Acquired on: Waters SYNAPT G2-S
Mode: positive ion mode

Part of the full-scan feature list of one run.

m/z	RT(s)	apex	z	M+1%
222.9067	1303	2.1e2	-	-
450.0162	1303	1.4e2	-	-
341.8359	1308	3.5e2	-	-
379.7872	1308	2.7e2	-	-
329.8763	1308	1.3e2	-	-
364.8215	1308	1.3e2	-	-
218.8678	1311	6.2e2	-	-
297.8720	1311	3.9e2	-	-
367.8263	1311	3.8e2	-	-
236.9400	1311	3.3e2	-	-
389.8128	1311	3.3e2	-	-
172.8620	1311	3.2e2	-	-
247.8876	1311	2.7e2	-	-
552.7457	1311	2.6e2	-	-
380.8252	1311	2.0e2	-	-
362.8160	1311	1.6e2	-	-
250.8996	1315	1.5e3	-	-
292.8980	1315	9.7e2	-	-
262.8568	1315	5.9e2	-	-
313.8820	1315	5.9e2	-	-
140.9591	1315	4.9e2	-	-
309.8667	1315	4.5e2	-	-
301.8437	1315	4.3e2	-	-
149.0230	1315	3.6e2	-	-
133.9118	1315	3.0e2	-	-
411.7580	1315	2.9e2	-	-
409.8208	1315	2.2e2	-	-
312.8461	1315	2.0e2	-	-
566.8864	1315	1.8e2	-	-
323.8362	1315	1.7e2	-	-
418.7764	1315	1.4e2	-	-
262.8622	1319	6.3e2	-	-
267.8780	1319	3.0e2	-	-
441.2988	1319	2.9e2	-	-
428.0299	1319	2.9e2	-	-
268.8767	1319	2.2e2	-	-
367.7968	1319	2.0e2	-	-
194.9361	1319	1.8e2	-	-
308.8616	1323	5.2e2	-	-
309.8552	1323	3.6e2	-	-
363.8677	1323	2.8e2	-	-
370.8346	1323	2.8e2	-	-
270.9769	1323	2.7e2	-	-
381.8233	1323	2.2e2	-	-
156.0771	1323	2.2e2	-	-
281.8581	1323	2.2e2	-	-
425.7973	1323	2.2e2	-	-
355.8006	1323	2.0e2	-	-
456.7633	1323	1.6e2	-	-
328.8719	1328	4.9e2	-	-
425.8282	1328	2.9e2	-	-
264.8612	1328	2.9e2	-	-
412.7970	1328	2.7e2	-	-
303.8520	1328	2.3e2	-	-
408.8175	1328	2.0e2	-	-
319.8617	1328	1.9e2	-	-
418.8776	1328	1.7e2	-	-
245.8901	1331	4.1e2	-	-
173.9309	1331	3.3e2	-	-
251.8697	1331	3.3e2	-	-
368.8396	1331	3.2e2	-	-
461.7735	1331	3.2e2	-	-
396.7848	1331	2.7e2	-	-
252.8743	1331	2.7e2	-	-
247.8934	1331	2.4e2	-	-
419.7826	1331	2.1e2	-	-
276.9032	1331	1.9e2	-	-
199.1819	1331	1.8e2	-	-
263.8648	1331	1.8e2	-	-
387.8422	1331	1.6e2	-	-
386.8010	1331	1.5e2	-	-
130.0493	1331	1.4e2	-	-
367.8361	1336	4.5e2	-	-
430.9124	1336	4.2e2	-	-
368.8279	1336	2.6e2	-	-
394.7906	1336	2.5e2	-	-
325.8309	1336	2.0e2	-	-
347.8578	1336	1.7e2	-	-
218.9287	1339	7.5e2	-	-
229.1402	1339	3.4e2	-	-
439.7948	1339	3.1e2	-	-
235.1693	1339	2.5e2	-	-
235.8706	1339	2.4e2	-	-
219.0571	1339	2.1e2	-	-
347.8489	1343	4.7e2	-	-
402.8055	1343	4.1e2	-	-
336.8574	1343	3.5e2	-	-
307.8701	1343	3.2e2	-	-
157.8973	1343	3.2e2	-	-
319.8514	1343	3.0e2	-	-
408.8251	1343	2.8e2	-	-
139.9868	1343	2.4e2	-	-
112.9558	1343	2.3e2	-	-
332.9489	1343	1.7e2	-	-
323.8265	1343	1.3e2	-	-
269.9084	1347	5.6e2	-	-
340.8427	1347	3.4e2	-	-
309.8685	1347	2.7e2	-	-
281.0969	1347	2.6e2	-	-
242.9241	1347	2.6e2	-	-
